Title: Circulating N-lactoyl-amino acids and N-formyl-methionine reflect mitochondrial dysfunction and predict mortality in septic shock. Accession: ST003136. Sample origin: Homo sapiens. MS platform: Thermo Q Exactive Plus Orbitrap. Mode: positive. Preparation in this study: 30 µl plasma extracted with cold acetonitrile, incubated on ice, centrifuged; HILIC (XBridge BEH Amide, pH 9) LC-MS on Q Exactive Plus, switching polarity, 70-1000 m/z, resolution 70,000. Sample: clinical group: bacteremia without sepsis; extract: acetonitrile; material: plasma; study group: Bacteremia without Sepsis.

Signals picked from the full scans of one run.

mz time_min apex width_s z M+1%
127.021 4.92 2.5e5 6 - -
775.073 4.92 2.2e5 5 - -
525.043 4.92 1.5e5 5 - -
315.127 4.92 1.4e5 5 - -
145.134 4.92 1.4e5 6 - -
376.051 4.92 1.3e5 5 - -
400.029 4.92 1.1e5 5 - -
337.142 4.92 9.8e4 13 - -
174.112 4.94 1.0e6 11 - -
294.155 4.94 6.3e5 7 - -
420.015 4.94 4.5e5 5 - -
322.157 4.94 4.1e5 9 - -
300.175 4.94 3.2e5 6 - -
545.029 4.94 2.0e5 6 - -
186.087 4.94 1.9e5 6 - -
163.978 4.94 1.8e5 6 - -
202.144 4.94 1.8e5 7 - -
184.091 4.94 1.8e5 6 - -
431.166 4.94 1.6e5 6 - -
295.000 4.94 1.5e5 9 - -
381.106 4.94 1.4e5 8 - -
328.067 4.94 1.4e5 9 - -
126.091 4.94 1.0e5 19 - -
143.118 4.94 1.0e5 7 - -
90.055 4.94 8.5e4 6 - -
89.071 4.94 7.9e4 13 - -
316.137 4.96 8.1e5 9 1 14
128.071 4.96 5.0e5 15 - -
102.091 4.96 4.5e5 13 - -
104.992 4.96 3.2e5 8 - -
244.111 4.96 2.3e5 5 - -
199.001 4.96 2.3e5 47 - -
441.997 4.96 2.3e5 6 - -
180.102 4.96 2.0e5 6 - -
76.076 4.96 1.9e5 6 - -
105.068 4.96 1.8e5 6 - -
173.042 4.96 1.8e5 5 - -
475.063 4.96 1.6e5 5 - -
170.042 4.96 1.3e5 6 - -
338.131 4.96 7.6e4 5 - -
205.121 4.98 1.1e6 6 - -
410.257 4.98 7.2e5 5 - -
196.023 4.98 6.0e5 8 - -
167.031 4.98 4.1e5 6 - -
185.960 4.98 2.6e5 7 - -
100.112 4.98 2.5e5 8 - -
208.140 4.98 2.5e5 6 - -
350.049 4.98 2.5e5 7 - -
316.982 4.98 2.2e5 7 - -
117.066 4.98 1.4e5 15 - -
463.978 4.98 1.1e5 5 - -
82.065 4.98 8.8e4 7 - -
188.176 4.98 7.4e4 14 - -
314.147 4.98 6.2e4 18 - -
168.063 5.00 1.2e6 5 - -
160.034 5.00 8.2e5 5 - -
246.095 5.00 6.4e5 6 - -
608.312 5.00 6.1e5 5 1 27
230.152 5.00 5.1e5 6 - -
100.076 5.00 4.9e5 7 - -
586.359 5.00 4.0e5 7 - -
372.066 5.00 2.6e5 7 - -
195.121 5.00 8.3e4 14 - -
228.086 5.02 7.6e5 6 - -
95.060 5.02 6.4e5 6 - -
251.137 5.02 6.0e5 6 - -
347.095 5.02 5.6e5 7 - -
116.063 5.02 3.5e5 13 - -
197.090 5.02 3.4e5 4 - -
252.115 5.02 2.5e5 5 - -
196.094 5.02 2.2e5 5 - -
359.135 5.02 1.4e5 10 - -
501.198 5.02 1.3e5 20 - -
212.092 5.02 1.1e5 7 - -
192.069 5.02 1.0e5 9 - -
202.069 5.02 7.1e4 6 - -
84.081 5.04 1.3e6 8 - -
233.063 5.04 1.1e6 7 - -
140.068 5.04 1.1e6 6 - -
175.108 5.04 9.1e5 7 - -
443.166 5.04 8.0e5 7 1 27
195.074 5.04 7.1e5 6 - -
231.134 5.04 5.8e5 5 - -
212.103 5.04 5.7e5 6 - -
307.065 5.04 5.0e5 5 - -
503.114 5.04 3.8e5 9 - -
374.035 5.04 3.1e5 8 - -
166.083 5.04 3.0e5 7 - -
200.036 5.04 3.0e5 5 - -
208.095 5.04 2.7e5 5 - -
430.161 5.04 2.5e5 10 - -
564.286 5.04 2.4e5 5 - -
157.097 5.04 2.3e5 13 - -
329.157 5.04 1.8e5 14 - -
150.000 5.04 1.3e5 13 - -
418.025 5.04 1.2e5 10 - -
185.092 5.04 1.0e5 12 - -
289.071 5.04 9.1e4 10 - -
158.092 5.05 1.1e6 6 - -
605.293 5.05 9.2e5 5 1 27
600.337 5.05 6.6e5 6 1 27
288.084 5.05 5.2e5 7 - -
115.392 5.05 4.1e5 5 - -
227.064 5.05 3.7e5 5 - -
189.087 5.05 2.5e5 6 - -
98.060 5.05 2.3e5 8 - -
288.155 5.05 2.1e5 3 - -
589.298 5.05 1.9e5 9 - -
136.037 5.05 1.6e5 10 - -
218.092 5.05 1.2e5 7 - -
332.077 5.05 1.0e5 6 - -
204.639 5.05 8.6e4 5 - -
478.089 5.07 1.2e6 8 1 26
145.097 5.07 1.1e6 6 - -
221.042 5.07 8.5e5 7 - -
211.077 5.07 7.7e5 14 - -
177.087 5.07 7.2e5 6 - -
230.113 5.07 6.9e5 5 - -
397.122 5.07 5.9e5 16 - -
124.043 5.07 5.5e5 6 - -
221.063 5.07 4.6e5 15 - -
395.156 5.07 4.4e5 14 - -
528.133 5.07 3.5e5 5 - -
116.756 5.07 3.3e5 6 - -
456.107 5.07 3.2e5 12 - -
108.048 5.07 3.0e5 5 - -
390.105 5.07 2.0e5 19 - -
219.048 5.07 1.8e5 5 - -
111.044 5.07 1.8e5 7 - -
311.146 5.07 1.6e5 5 - -
103.050 5.07 1.6e5 14 - -
388.133 5.07 1.3e5 10 - -
131.082 5.07 1.2e5 6 - -
494.062 5.07 1.2e5 6 - -
99.067 5.07 1.1e5 12 - -
571.169 5.07 9.3e4 7 - -
217.118 5.07 9.2e4 17 - -
71.062 5.07 9.0e4 5 - -
318.181 5.07 7.1e4 21 - -
392.288 5.07 6.6e4 13 - -
165.076 5.09 7.6e5 6 1 13
165.055 5.09 7.5e5 13 - -
264.570 5.09 5.7e5 5 - -
152.071 5.09 5.5e5 10 - -
147.065 5.09 4.2e5 5 - -
187.071 5.09 3.9e5 6 - -
418.132 5.09 3.7e5 7 - -
129.055 5.09 3.7e5 5 - -
123.044 5.09 3.0e5 14 - -
266.102 5.09 2.9e5 8 - -
346.055 5.09 2.3e5 5 - -
99.044 5.09 2.2e5 10 - -
119.049 5.09 1.9e5 10 - -
100.112 5.09 1.6e5 22 - -
83.049 5.09 1.6e5 7 - -
95.024 5.09 1.0e5 13 - -
137.079 5.09 9.1e4 10 - -
203.045 5.11 1.1e6 13 - -
203.043 5.11 1.0e6 14 - -
295.129 5.11 1.0e6 5 - -
607.308 5.11 9.6e5 6 1 44
648.335 5.11 9.2e5 7 1 38
225.047 5.11 8.6e5 15 - -
174.087 5.11 8.2e5 17 1 10
626.353 5.11 7.4e5 5 - -
118.123 5.11 7.4e5 12 - -
86.060 5.11 6.3e5 6 - -
438.096 5.11 6.1e5 8 - -
509.163 5.11 5.8e5 5 - -
373.273 5.11 5.0e5 5 1 35
585.327 5.11 4.4e5 5 - -
144.066 5.11 4.2e5 12 - -
114.055 5.11 4.2e5 14 - -
209.063 5.11 3.9e5 14 - -
355.263 5.11 3.9e5 6 - -
203.139 5.11 3.8e5 6 - -
433.128 5.11 3.7e5 6 - -
169.058 5.11 3.6e5 5 - -
261.088 5.11 2.5e5 7 - -
160.060 5.11 2.2e5 13 - -
142.086 5.11 1.9e5 13 - -
209.086 5.11 1.6e5 13 - -
646.319 5.11 1.5e5 9 - -
203.149 5.11 1.5e5 15 - -
392.105 5.11 1.4e5 16 - -
178.071 5.11 1.3e5 12 - -
113.035 5.11 9.7e4 17 - -
246.108 5.11 9.7e4 14 - -
318.060 5.11 8.2e4 10 - -
145.108 5.11 7.7e4 5 - -
204.087 5.13 1.3e6 7 1 8
178.086 5.13 8.0e5 5 - -
147.076 5.13 6.8e5 16 - -
150.077 5.13 6.4e5 6 - -
221.113 5.13 6.2e5 5 - -
186.076 5.13 4.8e5 6 - -
209.065 5.13 4.6e5 12 - -
161.128 5.13 3.6e5 19 - -
243.095 5.13 3.4e5 7 - -
504.207 5.13 3.2e5 5 - -
126.055 5.13 2.7e5 10 - -
207.098 5.13 1.9e5 8 - -
403.142 5.13 1.7e5 16 - -
283.116 5.13 1.7e5 5 - -
247.060 5.13 1.6e5 13 - -
210.073 5.13 1.6e5 20 - -
187.079 5.13 1.4e5 13 - -
220.118 5.13 1.3e5 5 - -
168.066 5.13 1.3e5 6 - -
133.032 5.13 1.2e5 10 - -
87.044 5.13 1.1e5 12 - -
119.086 5.13 9.4e4 10 - -
408.180 5.13 8.3e4 8 - -
208.065 5.13 7.4e4 12 - -
133.105 5.13 6.8e4 9 - -
136.076 5.15 9.2e5 13 - -
454.601 5.15 7.8e5 7 2 42
272.077 5.15 7.7e5 6 - -
115.050 5.15 3.0e5 5 - -
142.063 5.15 2.9e5 6 - -
133.061 5.15 2.5e5 5 - -
96.044 5.15 2.4e5 8 - -
184.072 5.15 1.8e5 5 - -
194.048 5.15 1.4e5 13 - -
293.098 5.15 1.4e5 7 - -
205.097 5.15 1.1e5 16 - -
318.131 5.17 1.3e6 6 - -
517.063 5.17 1.0e6 6 - -
89.042 5.17 9.6e5 8 - -
357.279 5.17 9.3e5 6 1 26
163.060 5.17 9.1e5 10 - -
127.039 5.17 8.5e5 10 - -
151.070 5.17 6.7e5 8 - -
161.092 5.17 5.5e5 6 - -
271.075 5.17 5.4e5 13 - -
390.085 5.17 4.9e5 5 - -
81.045 5.17 4.5e5 12 - -
111.055 5.17 4.4e5 15 - -
150.058 5.17 4.2e5 13 - -
438.587 5.17 3.8e5 7 2 39
365.105 5.17 3.7e5 7 - -
169.080 5.17 3.6e5 8 - -
203.114 5.17 3.3e5 9 - -
328.139 5.17 3.3e5 7 - -
109.029 5.17 3.2e5 9 - -
371.125 5.17 3.0e5 5 - -
177.033 5.17 2.7e5 6 - -
396.150 5.17 2.4e5 8 - -
360.150 5.17 1.8e5 5 - -
334.093 5.17 1.8e5 6 - -
246.145 5.17 1.7e5 6 - -
88.039 5.17 1.7e5 14 - -
418.157 5.17 1.3e5 13 - -
249.067 5.17 1.0e5 5 - -
162.076 5.19 1.1e6 16 - -
269.074 5.19 1.1e6 6 - -
97.028 5.19 8.6e5 9 - -
470.238 5.19 6.3e5 6 1 28
168.096 5.19 4.6e5 10 - -
664.330 5.19 4.6e5 7 1 40
102.045 5.19 4.4e5 9 - -
130.050 5.19 4.1e5 19 - -
248.090 5.19 3.8e5 5 - -
239.106 5.19 2.7e5 10 - -
273.108 5.19 2.6e5 6 - -
659.375 5.19 2.5e5 6 - -
133.059 5.19 2.5e5 9 - -
175.071 5.19 2.4e5 6 - -
246.170 5.19 2.4e5 6 - -
291.119 5.19 2.4e5 12 - -
201.044 5.19 1.7e5 28 - -
396.126 5.19 1.6e5 17 - -
196.082 5.19 1.6e5 9 - -
185.103 5.19 1.6e5 8 - -
214.118 5.19 1.4e5 9 - -
386.146 5.19 1.3e5 8 - -
184.133 5.19 1.3e5 5 - -
448.306 5.19 1.3e5 6 - -
203.034 5.19 1.3e5 9 - -
115.049 5.19 1.1e5 6 - -
429.173 5.19 1.1e5 7 - -
126.012 5.19 1.1e5 6 - -
150.086 5.19 1.0e5 10 - -
76.039 5.19 8.9e4 16 - -
82.053 5.19 5.8e4 7 - -
463.157 5.21 1.1e6 6 1 24
203.063 5.21 6.7e5 8 - -
120.081 5.21 5.9e5 17 - -
317.056 5.21 5.5e5 13 - -
194.118 5.21 5.0e5 37 - -
281.113 5.21 4.7e5 5 - -
203.040 5.21 2.8e5 9 - -
272.134 5.21 2.7e5 5 - -
281.164 5.21 2.5e5 5 - -
390.138 5.21 2.4e5 7 - -
84.044 5.21 2.2e5 33 - -
529.139 5.21 1.9e5 6 - -
224.095 5.21 1.5e5 20 - -
339.038 5.21 1.5e5 13 - -
203.086 5.21 1.4e5 15 - -
337.142 5.21 1.3e5 16 - -
541.083 5.21 1.0e5 5 - -
218.139 5.21 9.4e4 8 - -
172.072 5.21 8.9e4 20 - -
317.098 5.21 8.7e4 7 - -
163.042 5.21 7.2e4 6 - -
145.061 5.21 7.1e4 12 - -
132.066 5.23 1.2e6 7 - -
391.101 5.23 6.8e5 16 - -
269.136 5.23 5.8e5 5 - -
80.049 5.23 5.0e5 132 - -
80.948 5.23 3.8e5 12 - -
276.070 5.23 3.6e5 6 - -
283.140 5.23 3.5e5 6 - -
188.092 5.23 3.1e5 9 - -
285.116 5.23 2.4e5 5 - -
227.083 5.23 2.3e5 15 - -
574.084 5.23 1.9e5 5 - -
224.059 5.23 1.6e5 5 - -
82.945 5.23 1.3e5 9 - -
519.101 5.23 1.2e5 10 - -
313.100 5.23 1.1e5 6 - -
206.103 5.23 1.0e5 7 - -
316.083 5.23 9.9e4 10 - -
97.040 5.23 8.9e4 27 - -
208.088 5.23 8.1e4 8 - -
289.071 5.23 8.0e4 8 - -
188.071 5.23 7.7e4 15 - -
344.207 5.25 9.9e5 5 - -
164.092 5.25 7.0e5 9 - -
321.082 5.25 6.3e5 6 - -
190.107 5.25 5.2e5 7 - -
197.053 5.25 4.3e5 12 - -
359.124 5.25 2.9e5 11 - -
228.084 5.25 2.8e5 6 - -
208.118 5.25 2.2e5 6 - -
254.099 5.25 2.1e5 7 - -
241.105 5.25 1.9e5 5 - -
386.124 5.25 1.0e5 13 - -
169.059 5.25 9.8e4 7 - -
187.108 5.25 9.3e4 8 - -
199.001 5.25 8.3e4 9 - -
155.043 5.25 8.1e4 6 - -
349.110 5.25 7.5e4 7 - -
350.154 5.27 8.4e5 5 - -
432.311 5.27 7.2e5 5 1 24
366.116 5.27 7.0e5 5 - -
202.082 5.27 5.9e5 5 - -
643.380 5.27 5.7e5 6 1 37
414.300 5.27 5.5e5 5 1 31
240.061 5.27 5.1e5 5 - -
132.077 5.27 4.8e5 6 - -
372.136 5.27 3.6e5 5 - -
229.088 5.27 3.1e5 5 - -
191.103 5.27 3.0e5 8 - -
271.092 5.27 2.4e5 5 - -
311.146 5.27 1.8e5 5 - -
450.321 5.27 1.8e5 5 - -
175.119 5.27 1.7e5 22 - -
112.051 5.27 1.4e5 10 - -
136.037 5.27 1.4e5 7 - -
139.050 5.27 1.1e5 13 - -
189.123 5.27 1.1e5 7 - -
149.100 5.27 1.0e5 13 - -
330.098 5.27 8.7e4 6 - -
227.064 5.27 8.1e4 5 - -
308.141 5.29 1.3e6 5 - -
246.091 5.29 1.2e6 5 - -
334.140 5.29 5.2e5 5 - -
156.077 5.29 4.2e5 17 - -
215.139 5.29 3.6e5 19 - -
249.085 5.29 3.5e5 6 - -
245.161 5.29 2.7e5 6 - -
176.092 5.29 2.2e5 6 - -
147.113 5.29 2.2e5 11 - -
265.105 5.29 2.0e5 6 - -
262.129 5.29 1.9e5 5 - -
245.100 5.29 1.9e5 5 - -
110.071 5.29 1.9e5 16 - -
258.108 5.29 1.7e5 5 - -
214.068 5.29 1.4e5 5 - -
136.062 5.29 1.2e5 11 - -
244.092 5.29 9.8e4 5 - -
192.102 5.29 8.3e4 8 - -
514.153 5.29 8.0e4 5 - -
170.081 5.29 7.9e4 7 - -
287.070 5.29 7.1e4 5 - -
203.139 5.29 5.2e4 7 - -
114.091 5.31 1.1e6 11 1 8
267.120 5.31 1.1e6 5 - -
267.109 5.31 1.1e6 4 - -
120.066 5.31 6.4e5 7 - -
191.018 5.31 6.2e5 5 - -
388.074 5.31 5.8e5 5 - -
230.186 5.31 5.1e5 9 1 12
592.317 5.31 4.1e5 5 - -
245.150 5.31 3.7e5 20 - -
227.139 5.31 3.6e5 6 - -
432.064 5.31 3.5e5 5 - -
102.055 5.31 3.3e5 6 - -
